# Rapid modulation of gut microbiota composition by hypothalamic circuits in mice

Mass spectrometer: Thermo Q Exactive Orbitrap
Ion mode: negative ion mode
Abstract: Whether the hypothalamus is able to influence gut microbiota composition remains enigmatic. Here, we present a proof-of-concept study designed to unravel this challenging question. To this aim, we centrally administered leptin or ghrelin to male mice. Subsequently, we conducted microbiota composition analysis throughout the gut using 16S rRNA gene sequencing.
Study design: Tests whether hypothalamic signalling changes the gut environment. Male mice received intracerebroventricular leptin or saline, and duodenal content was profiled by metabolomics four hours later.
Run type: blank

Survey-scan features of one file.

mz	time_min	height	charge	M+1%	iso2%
206.9223	23.46	3.6e4	-	-	-
84.0097	23.46	3.6e4	-	-	-
135.9723	23.46	3.4e4	-	-	-
134.0009	23.46	2.3e4	-	-	-
345.8943	23.51	5.0e4	-	-	-
245.9033	23.51	4.0e4	-	-	-
277.9064	23.56	1.0e5	-	-	-
197.9071	23.56	5.1e4	-	-	-
190.9504	23.56	5.0e4	-	-	-
165.9100	23.56	2.8e4	-	-	-
258.9369	23.62	2.9e4	-	-	-
102.9346	23.67	1.3e5	-	-	-
262.9116	23.67	1.2e5	-	-	-
328.9038	23.67	1.2e5	-	-	-
246.8951	23.67	6.4e4	-	-	-
104.9300	23.67	6.3e4	-	-	-
182.9009	23.67	5.4e4	-	-	-
408.8475	23.67	4.6e4	-	-	-
270.9151	23.67	4.5e4	-	-	-
175.0032	23.67	3.2e4	-	-	-
150.9174	23.67	2.8e4	-	-	-
146.0470	23.67	2.2e4	-	-	-
148.9199	23.73	1.8e5	-	-	-
211.9142	23.73	1.7e5	-	-	-
340.8601	23.73	1.3e5	-	-	-
294.8965	23.73	1.2e5	-	-	-
148.9401	23.73	1.2e5	-	-	-
342.8552	23.73	1.1e5	-	-	-
196.9224	23.73	7.7e4	-	-	-
163.9148	23.73	7.2e4	-	-	-
357.8500	23.73	6.3e4	-	-	-
359.8453	23.73	6.2e4	-	-	-
392.8375	23.73	6.0e4	-	-	-
390.8414	23.73	6.0e4	-	-	-
206.9452	23.73	5.5e4	-	-	-
374.8404	23.73	4.7e4	-	-	-
279.9018	23.73	4.6e4	-	-	-
230.9026	23.73	4.4e4	-	-	-
150.9356	23.73	4.4e4	-	-	-
165.9302	23.73	3.4e4	-	-	-
182.9201	23.78	9.9e4	-	-	-
90.9344	23.78	9.2e4	-	-	-
249.8919	23.78	5.3e4	-	-	-
388.8415	23.78	4.9e4	-	-	-
184.9159	23.78	3.8e4	-	-	-
338.8593	23.78	2.9e4	-	-	-
163.0261	23.83	3.7e4	-	-	-
136.8958	23.89	9.9e4	-	-	-
135.0313	23.89	4.4e4	-	-	-
344.8781	23.89	3.0e4	-	-	-
376.8359	23.89	3.0e4	-	-	-
344.8514	23.89	2.4e4	-	-	-
193.9329	23.94	4.7e4	-	-	-
308.8470	23.94	4.7e4	-	-	-
91.9905	23.94	4.3e4	-	-	-
250.8875	23.94	4.1e4	-	-	-
234.9398	23.94	3.1e4	-	-	-
264.9089	23.94	2.5e4	-	-	-
316.9482	23.99	3.4e4	-	-	-
84.9912	24.05	1.6e5	-	-	-
268.9195	24.05	9.8e4	-	-	-
330.8993	24.05	6.0e4	-	-	-
129.0319	24.05	4.4e4	-	-	-
396.8918	24.05	4.3e4	-	-	-
247.8986	24.05	4.0e4	-	-	-
68.0142	24.10	4.5e4	-	-	-
270.9351	24.10	3.6e4	-	-	-
90.9901	24.15	6.3e4	-	-	-
113.0257	24.15	5.9e4	-	-	-
189.8630	24.15	4.0e4	-	-	-
143.0724	24.15	2.7e4	-	-	-
134.0010	24.15	2.1e4	-	-	-
247.8925	24.21	1.9e5	-	-	-
112.9829	24.21	7.2e4	-	-	-
228.9828	24.21	6.0e4	-	-	-
91.0972	24.26	3.0e4	-	-	-
61.9752	24.26	2.5e4	-	-	-
296.8918	24.32	5.6e4	-	-	-
310.8434	24.32	4.4e4	-	-	-
126.0210	24.37	3.4e4	-	-	-
169.0630	24.48	3.0e4	-	-	-
90.9948	24.53	1.2e5	-	-	-
245.9034	24.53	5.2e4	-	-	-
255.9220	24.53	4.3e4	-	-	-
84.9912	24.59	1.9e5	-	-	-
182.9970	24.59	1.3e5	-	-	-
160.8980	24.59	4.2e4	-	-	-
127.9406	24.59	3.5e4	-	-	-
199.8911	24.64	3.1e4	-	-	-
225.9269	24.69	5.9e4	-	-	-
180.9247	24.69	3.4e4	-	-	-
91.0143	24.75	1.2e5	-	-	-
159.9874	24.75	6.1e4	-	-	-
90.9904	24.80	5.6e4	-	-	-
394.8907	24.80	3.8e4	-	-	-
164.9485	24.80	3.3e4	-	-	-
263.9549	24.80	3.1e4	-	-	-
146.9611	24.85	6.6e4	-	-	-
136.0527	24.91	4.0e4	-	-	-
299.9310	24.91	3.8e4	-	-	-
90.9114	24.91	3.1e4	-	-	-
159.0675	24.96	3.9e4	-	-	-
172.9423	24.96	3.3e4	-	-	-
147.9713	24.96	2.8e4	-	-	-
171.9874	25.01	7.6e4	-	-	-
238.9320	25.01	4.7e4	-	-	-
175.0031	25.01	3.6e4	-	-	-
142.9973	25.07	6.3e4	-	-	-
264.9343	25.07	4.5e4	-	-	-
140.9817	25.07	4.4e4	-	-	-
138.9815	25.07	3.8e4	-	-	-
183.0558	25.12	2.5e4	-	-	-
138.0321	25.12	2.2e4	-	-	-
182.9826	25.17	1.4e5	-	-	-
146.9245	25.17	1.1e5	-	-	-
326.9035	25.23	9.8e4	-	-	-
112.9910	25.23	7.3e4	-	-	-
316.8748	25.28	3.6e4	-	-	-
229.9699	25.28	3.0e4	-	-	-
61.9899	25.33	4.2e4	-	-	-
145.9428	25.33	4.0e4	-	-	-
362.9730	25.33	3.8e4	-	-	-
91.0194	25.44	6.3e4	-	-	-
92.9286	25.44	5.6e4	-	-	-
205.9240	25.44	2.0e4	-	-	-
335.8910	25.49	5.0e4	-	-	-
164.9581	25.49	4.1e4	-	-	-
91.0341	25.49	3.6e4	-	-	-
224.9998	25.49	3.6e4	-	-	-
279.9012	25.49	2.8e4	-	-	-
91.9907	25.55	6.2e4	-	-	-
173.9583	25.55	2.3e4	-	-	-
174.0029	25.60	1.5e5	-	-	-
275.9057	25.60	1.3e5	-	-	-
154.9973	25.60	8.9e4	-	-	-
102.9497	25.60	5.4e4	-	-	-
270.9349	25.60	4.6e4	-	-	-
68.0142	25.60	3.8e4	-	-	-
164.9485	25.60	3.2e4	-	-	-
315.8336	25.60	3.0e4	-	-	-
343.8939	25.65	6.4e4	-	-	-
177.9534	25.65	4.2e4	-	-	-
255.9218	25.65	4.1e4	-	-	-
188.8621	25.71	1.4e5	-	-	-
186.9061	25.71	2.7e4	-	-	-
136.0528	25.71	2.6e4	-	-	-
394.8907	25.76	4.3e4	-	-	-
178.8440	25.76	3.7e4	-	-	-
310.8435	25.76	3.2e4	-	-	-
199.8504	25.81	1.1e5	-	-	-
194.0829	25.81	2.6e4	-	-	-
90.9820	25.86	2.1e5	-	-	-
146.9740	25.86	6.9e4	-	-	-
214.9540	25.86	6.8e4	-	-	-
61.9862	25.86	6.2e4	-	-	-
183.0003	25.86	5.9e4	-	-	-
121.0055	25.86	3.9e4	-	-	-
164.0477	25.86	3.6e4	-	-	-
263.9546	25.86	2.7e4	-	-	-
245.9039	25.92	2.5e4	-	-	-
197.8528	25.97	2.4e5	-	-	-
195.8559	25.97	1.9e5	-	-	-
170.8342	25.97	1.7e5	-	-	-
168.8372	25.97	1.1e5	-	-	-
235.9265	25.97	9.1e4	-	-	-
91.0264	26.02	1.8e5	-	-	-
91.0150	26.02	1.4e5	-	-	-
172.8312	26.02	8.2e4	-	-	-
201.8485	26.02	6.3e4	-	-	-
90.9860	26.08	6.6e4	-	-	-
146.9840	26.08	4.0e4	-	-	-
159.0674	26.08	2.6e4	-	-	-
91.0172	26.18	7.4e4	-	-	-
91.9907	26.18	6.7e4	-	-	-
237.9576	26.18	4.5e4	-	-	-
161.9688	26.18	3.3e4	-	-	-
306.8458	26.18	2.1e4	-	-	-
163.0263	26.24	2.9e4	-	-	-
209.9495	26.29	5.9e4	-	-	-
218.8819	26.29	2.8e4	-	-	-
137.0419	26.40	3.5e4	-	-	-
390.8544	26.40	3.1e4	-	-	-
146.9731	26.45	8.3e4	-	-	-
185.8964	26.45	4.7e4	-	-	-
148.9197	26.45	3.8e4	-	-	-
270.9349	26.45	3.2e4	-	-	-
159.9663	26.50	3.6e4	-	-	-
135.0771	26.50	3.4e4	-	-	-
90.9799	26.61	1.3e5	-	-	-
316.9097	26.61	5.6e4	-	-	-
94.0054	26.61	5.1e4	-	-	-
189.8707	26.61	3.4e4	-	-	-
302.8981	26.61	3.4e4	-	-	-
286.9507	26.66	1.3e5	-	-	-
183.0048	26.66	5.8e4	-	-	-
299.9310	26.66	4.5e4	-	-	-
386.8412	26.72	4.4e4	-	-	-
177.9534	26.72	4.2e4	-	-	-
362.9729	26.72	4.0e4	-	-	-
176.8441	26.72	4.0e4	-	-	-
249.8916	26.72	3.9e4	-	-	-
125.0006	26.72	3.4e4	-	-	-
186.8925	26.72	2.2e4	-	-	-
130.9935	26.77	7.7e4	-	-	-
232.9249	26.77	5.8e4	-	-	-
347.8611	26.77	5.1e4	-	-	-
267.8739	26.77	4.8e4	-	-	-
300.9010	26.77	3.8e4	-	-	-
188.9501	26.83	7.7e4	-	-	-
140.0115	26.83	3.6e4	-	-	-
367.9183	26.83	3.4e4	-	-	-
288.9085	26.83	3.0e4	-	-	-
182.9810	26.93	1.6e5	-	-	-
91.0143	26.93	1.0e5	-	-	-
306.8460	26.93	4.5e4	-	-	-
191.8629	26.93	3.8e4	-	-	-
154.9484	26.93	2.9e4	-	-	-
197.9072	26.93	2.3e4	-	-	-
182.9977	26.99	1.7e5	-	-	-
237.9502	26.99	1.7e5	-	-	-
214.8916	26.99	1.0e5	-	-	-
112.9910	26.99	8.5e4	-	-	-
163.8739	26.99	8.2e4	-	-	-
157.8844	26.99	6.0e4	-	-	-
286.9115	26.99	5.2e4	-	-	-
136.9925	26.99	3.2e4	-	-	-
91.0288	27.04	2.0e5	-	-	-
183.0046	27.04	6.6e4	-	-	-
136.0527	27.04	3.4e4	-	-	-
190.8594	27.09	1.8e5	-	-	-
114.9352	27.09	5.5e4	-	-	-
245.9027	27.09	4.3e4	-	-	-
219.9635	27.09	4.3e4	-	-	-
243.0094	27.09	4.0e4	-	-	-
139.8738	27.09	3.1e4	-	-	-
183.0003	27.15	7.1e4	-	-	-
187.8528	27.15	6.2e4	-	-	-
187.9350	27.15	5.3e4	-	-	-
127.9405	27.15	4.6e4	-	-	-
255.9218	27.15	4.2e4	-	-	-
91.0214	27.25	6.4e4	-	-	-
165.9069	27.25	4.4e4	-	-	-
184.8952	27.25	4.1e4	-	-	-
169.8351	27.25	3.4e4	-	-	-
145.8632	27.31	4.5e4	-	-	-
182.9223	27.31	4.2e4	-	-	-
98.0257	27.36	5.0e4	-	-	-
189.8706	27.36	3.8e4	-	-	-
145.9247	27.36	3.6e4	-	-	-
245.9029	27.36	3.4e4	-	-	-
62.9922	27.36	2.9e4	-	-	-
112.9909	27.41	8.9e4	-	-	-
61.9863	27.41	8.4e4	-	-	-
187.8721	27.41	7.2e4	-	-	-
486.8760	27.41	4.9e4	-	-	-
390.8537	27.41	4.8e4	-	-	-
302.8981	27.41	3.7e4	-	-	-
120.9004	27.41	3.5e4	-	-	-
213.9172	27.47	1.8e5	-	-	-
265.8770	27.47	1.3e5	-	-	-
374.8798	27.47	8.2e4	-	-	-
184.9030	27.47	7.2e4	-	-	-
183.0050	27.47	7.0e4	-	-	-
94.0053	27.47	6.1e4	-	-	-
209.9348	27.47	5.4e4	-	-	-
94.0121	27.47	5.2e4	-	-	-
296.8914	27.47	5.2e4	-	-	-
299.9308	27.47	4.7e4	-	-	-
362.9732	27.47	4.6e4	-	-	-
196.9475	27.47	3.7e4	-	-	-
163.0267	27.47	2.7e4	-	-	-
258.9155	27.52	2.1e5	-	-	-
210.9320	27.52	1.5e5	-	-	-
264.8799	27.52	7.0e4	-	-	-
146.9610	27.52	6.8e4	-	-	-
188.8956	27.57	2.0e5	-	-	-
170.8851	27.57	1.4e5	-	-	-
246.8951	27.57	4.6e4	-	-	-
123.9033	27.57	3.8e4	-	-	-
278.9298	27.57	3.1e4	-	-	-
308.8451	27.57	2.7e4	-	-	-
313.9308	27.63	1.5e5	-	-	-
265.9113	27.63	4.8e4	-	-	-
182.9976	27.68	2.2e5	-	-	-
223.9128	27.68	3.9e4	-	-	-
255.9220	27.68	3.7e4	-	-	-
316.8748	27.68	3.6e4	-	-	-
214.8917	27.74	1.2e5	-	-	-
292.8960	27.74	1.2e5	-	-	-
162.8950	27.74	4.8e4	-	-	-
155.0474	27.74	4.2e4	-	-	-
173.9584	27.74	3.6e4	-	-	-
68.0142	27.74	3.2e4	-	-	-
164.9485	27.74	2.6e4	-	-	-
240.9109	27.79	2.4e5	1	27	-
124.8924	27.79	1.4e5	-	-	-
242.8994	27.79	1.1e5	-	-	-
135.9220	27.79	1.0e5	-	-	-
188.9338	27.79	8.1e4	-	-	-
244.8967	27.79	7.0e4	-	-	-
149.9134	27.79	4.3e4	-	-	-
306.8462	27.79	4.1e4	-	-	-
151.9998	27.79	2.8e4	-	-	-
142.9828	27.84	1.5e5	-	-	-
236.9535	27.84	1.4e5	-	-	-
222.9140	27.84	3.6e4	-	-	-
247.9888	27.84	3.3e4	-	-	-
272.8823	27.90	1.1e5	-	-	-
248.8870	27.90	9.7e4	-	-	-
183.0051	27.90	9.3e4	-	-	-
262.8535	27.90	7.8e4	-	-	-
159.8878	27.90	7.0e4	-	-	-
191.8629	27.90	4.6e4	-	-	-
245.9032	27.90	4.0e4	-	-	-
154.0270	27.90	2.9e4	-	-	-
335.8911	27.95	1.4e5	-	-	-
241.9110	27.95	6.6e4	-	-	-
325.8623	27.95	4.6e4	-	-	-
186.9066	27.95	3.2e4	-	-	-
152.9873	27.95	2.3e4	-	-	-
195.9066	28.00	2.4e5	-	-	-
157.9718	28.00	5.3e4	-	-	-
98.9728	28.00	5.2e4	-	-	-
124.9110	28.00	4.8e4	-	-	-
229.0096	28.06	7.7e4	-	-	-
181.9481	28.06	5.1e4	-	-	-
390.8539	28.06	5.1e4	-	-	-
102.9497	28.06	5.0e4	-	-	-
114.0208	28.06	3.9e4	-	-	-
145.8632	28.06	3.3e4	-	-	-
161.8855	28.06	3.2e4	-	-	-
171.9481	28.06	3.1e4	-	-	-
316.8329	28.06	3.0e4	-	-	-
217.8780	28.11	9.4e4	-	-	-
146.9610	28.11	8.1e4	-	-	-
61.9901	28.11	6.0e4	-	-	-
182.9808	28.16	2.2e5	-	-	-
161.9688	28.16	5.1e4	-	-	-
180.9245	28.16	5.1e4	-	-	-
270.9348	28.16	3.7e4	-	-	-
90.9826	28.22	1.6e5	-	-	-
228.9850	28.22	1.3e5	-	-	-
401.8987	28.22	1.2e5	-	-	-
241.9117	28.22	5.1e4	-	-	-
260.9156	28.22	4.4e4	-	-	-
178.9213	28.22	3.9e4	-	-	-
158.0106	28.22	3.2e4	-	-	-
159.9873	28.22	3.2e4	-	-	-
192.8564	28.22	3.0e4	-	-	-
187.8531	28.27	6.0e4	-	-	-
91.0223	28.27	5.8e4	-	-	-
289.8727	28.27	5.1e4	-	-	-
129.9375	28.27	3.9e4	-	-	-
196.8937	28.27	3.1e4	-	-	-
110.0260	28.27	3.0e4	-	-	-
159.0673	28.27	2.7e4	-	-	-
240.9456	28.32	3.9e4	-	-	-
242.9070	28.32	3.6e4	-	-	-
218.9017	28.32	3.2e4	-	-	-
232.0464	28.32	3.0e4	-	-	-
119.0261	28.32	2.2e4	-	-	-
107.9950	28.38	9.8e4	-	-	-
183.0052	28.38	9.6e4	-	-	-
163.9299	28.38	9.4e4	-	-	-
153.9010	28.38	7.3e4	-	-	-
417.8727	28.38	6.6e4	-	-	-
137.0005	28.38	5.2e4	-	-	-
85.0047	28.38	3.5e4	-	-	-
486.8762	28.38	3.1e4	-	-	-
202.9297	28.38	2.7e4	-	-	-
187.8720	28.43	6.3e4	-	-	-
212.9799	28.43	3.3e4	-	-	-
197.9073	28.43	3.3e4	-	-	-
348.8691	28.43	3.0e4	-	-	-
71.0139	28.43	2.7e4	-	-	-
125.9300	28.49	1.3e5	-	-	-
121.0420	28.49	3.0e4	-	-	-
154.9484	28.49	2.5e4	-	-	-
214.8918	28.54	1.0e5	-	-	-
112.9911	28.54	9.6e4	-	-	-
291.8990	28.54	9.1e4	-	-	-
386.8412	28.54	4.3e4	-	-	-
340.8705	28.54	4.2e4	-	-	-
245.9031	28.54	3.7e4	-	-	-
299.8197	28.54	3.7e4	-	-	-
145.9509	28.59	1.3e5	-	-	-
144.9786	28.59	1.1e5	-	-	-
229.0129	28.59	5.8e4	-	-	-
367.9183	28.59	3.4e4	-	-	-
289.9018	28.65	1.6e5	-	-	-
61.9901	28.65	8.1e4	-	-	-
62.9853	28.65	7.8e4	-	-	-
258.9429	28.65	4.4e4	-	-	-
205.9239	28.65	4.2e4	-	-	-
191.8632	28.65	3.8e4	-	-	-
129.0318	28.65	2.7e4	-	-	-
148.9198	28.65	2.2e4	-	-	-
267.8742	28.70	4.3e4	-	-	-
204.9325	28.70	3.8e4	-	-	-
223.9128	28.70	3.0e4	-	-	-
